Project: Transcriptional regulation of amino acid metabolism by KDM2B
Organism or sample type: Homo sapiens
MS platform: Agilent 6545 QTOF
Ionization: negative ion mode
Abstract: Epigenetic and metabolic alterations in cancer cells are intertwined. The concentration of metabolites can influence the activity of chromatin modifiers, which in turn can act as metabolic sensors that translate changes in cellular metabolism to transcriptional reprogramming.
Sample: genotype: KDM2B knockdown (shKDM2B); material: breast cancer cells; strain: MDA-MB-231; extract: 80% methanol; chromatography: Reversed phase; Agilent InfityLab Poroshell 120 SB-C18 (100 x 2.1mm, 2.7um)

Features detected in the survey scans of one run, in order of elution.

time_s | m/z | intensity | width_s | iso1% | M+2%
93 | 224.954 | 3.5e5 | 5 | - | -
93 | 320.092 | 2.0e5 | 4 | - | -
93 | 238.931 | 1.8e5 | 9 | - | -
93 | 264.973 | 1.5e5 | 5 | - | -
93 | 98.954 | 1.5e5 | 15 | - | -
93 | 235.039 | 1.4e5 | 4 | - | -
93 | 282.914 | 1.3e5 | 4 | - | -
93 | 199.037 | 1.3e5 | 4 | - | -
93 | 226.951 | 1.3e5 | 3 | - | -
93 | 117.018 | 1.2e5 | 19 | - | -
93 | 194.058 | 1.2e5 | 4 | - | -
93 | 284.910 | 1.1e5 | 3 | - | -
93 | 316.948 | 7.4e4 | 8 | - | -
93 | 364.878 | 6.7e4 | 6 | - | -
93 | 188.897 | 6.0e4 | 5 | - | -
93 | 356.846 | 5.9e4 | 7 | - | -
93 | 174.029 | 5.3e4 | 4 | - | -
93 | 340.872 | 4.6e4 | 3 | - | -
93 | 201.124 | 4.5e4 | 3 | - | -
93 | 312.885 | 4.1e4 | 7 | - | -
93 | 166.995 | 2.6e5 | 5 | - | -
93 | 281.054 | 1.1e5 | 4 | - | -
93 | 586.060 | 7.7e4 | 6 | - | -
93 | 460.954 | 7.6e4 | 9 | - | -
93 | 497.103 | 5.9e4 | 4 | - | -
93 | 213.001 | 5.6e4 | 4 | - | -
94 | 243.062 | 2.8e5 | 4 | - | -
94 | 299.037 | 1.2e5 | 5 | - | -
94 | 234.894 | 1.2e5 | 4 | - | -
94 | 492.077 | 9.8e4 | 4 | - | -
94 | 646.035 | 6.8e4 | 4 | - | -
94 | 536.041 | 5.5e4 | 3 | - | -
94 | 124.990 | 5.1e4 | 4 | - | -
94 | 668.016 | 4.5e4 | 4 | - | -
95 | 715.100 | 3.0e5 | 4 | 20 | -
95 | 519.932 | 2.0e5 | 4 | 17 | 96
95 | 523.973 | 1.8e5 | 4 | - | -
95 | 581.933 | 1.0e5 | 4 | - | -
95 | 579.888 | 9.1e4 | 4 | - | -
95 | 514.059 | 8.5e4 | 4 | - | -
95 | 577.890 | 8.0e4 | 4 | - | -
95 | 529.959 | 7.3e4 | 3 | - | -
95 | 583.930 | 6.4e4 | 4 | - | -
95 | 430.018 | 5.6e4 | 3 | - | -
95 | 531.959 | 5.2e4 | 4 | - | -
95 | 831.020 | 4.7e4 | 3 | - | -
95 | 772.041 | 4.1e4 | 3 | - | -
95 | 472.001 | 3.3e5 | 4 | 12 | 28
95 | 382.032 | 2.0e5 | 4 | - | -
95 | 170.943 | 1.9e5 | 9 | - | -
95 | 683.150 | 1.2e5 | 3 | 28 | -
95 | 773.059 | 1.2e5 | 3 | - | -
95 | 875.035 | 1.0e5 | 4 | 25 | -
95 | 610.057 | 9.7e4 | 4 | - | -
95 | 897.014 | 9.3e4 | 4 | 28 | -
95 | 853.052 | 9.2e4 | 4 | - | -
95 | 525.970 | 8.8e4 | 4 | - | -
95 | 434.065 | 8.3e4 | 6 | - | -
95 | 539.990 | 8.0e4 | 4 | - | -
95 | 705.134 | 5.5e4 | 3 | - | -
95 | 497.950 | 3.7e4 | 4 | - | -
96 | 159.009 | 3.1e5 | 12 | - | -
96 | 142.995 | 2.7e5 | 9 | - | -
96 | 180.972 | 2.5e5 | 6 | - | -
96 | 248.040 | 2.0e5 | 3 | - | -
96 | 410.028 | 1.6e5 | 5 | - | -
96 | 173.005 | 1.3e5 | 5 | - | -
96 | 245.031 | 1.2e5 | 4 | - | -
96 | 394.046 | 1.2e5 | 3 | - | -
96 | 228.064 | 8.9e4 | 18 | - | -
96 | 137.034 | 8.7e4 | 3 | - | -
96 | 358.033 | 6.9e4 | 4 | - | -
96 | 244.923 | 6.3e4 | 4 | - | -
96 | 470.982 | 6.3e4 | 10 | - | -
96 | 416.028 | 5.3e4 | 3 | - | -
96 | 170.023 | 3.8e4 | 3 | - | -
97 | 384.031 | 1.1e5 | 4 | - | -
97 | 567.053 | 5.4e4 | 11 | - | -
98 | 675.122 | 3.4e5 | 3 | - | -
98 | 679.108 | 2.8e5 | 2 | 48 | -
98 | 166.050 | 1.3e5 | 5 | - | -
98 | 244.094 | 4.5e4 | 3 | - | -
98 | 205.052 | 4.3e4 | 3 | - | -
98 | 206.066 | 3.4e5 | 3 | - | -
98 | 964.209 | 3.4e5 | 5 | 51 | -
98 | 360.048 | 3.4e5 | 8 | - | -
98 | 733.119 | 3.3e5 | 4 | 28 | -
98 | 835.055 | 2.5e5 | 4 | - | -
98 | 651.116 | 1.4e5 | 6 | - | -
98 | 960.226 | 9.5e4 | 3 | - | -
98 | 665.151 | 9.2e4 | 3 | - | -
98 | 935.139 | 8.5e4 | 5 | - | -
98 | 314.100 | 8.3e4 | 8 | - | -
98 | 913.158 | 6.9e4 | 6 | - | -
98 | 100.007 | 5.9e4 | 2 | - | -
98 | 122.023 | 5.5e4 | 18 | - | -
98 | 673.097 | 5.4e4 | 6 | - | -
99 | 1084.776 | 2.9e5 | 3 | 96 | -
99 | 1018.220 | 1.4e5 | 3 | - | -
99 | 1096.268 | 1.4e5 | 3 | 85 | -
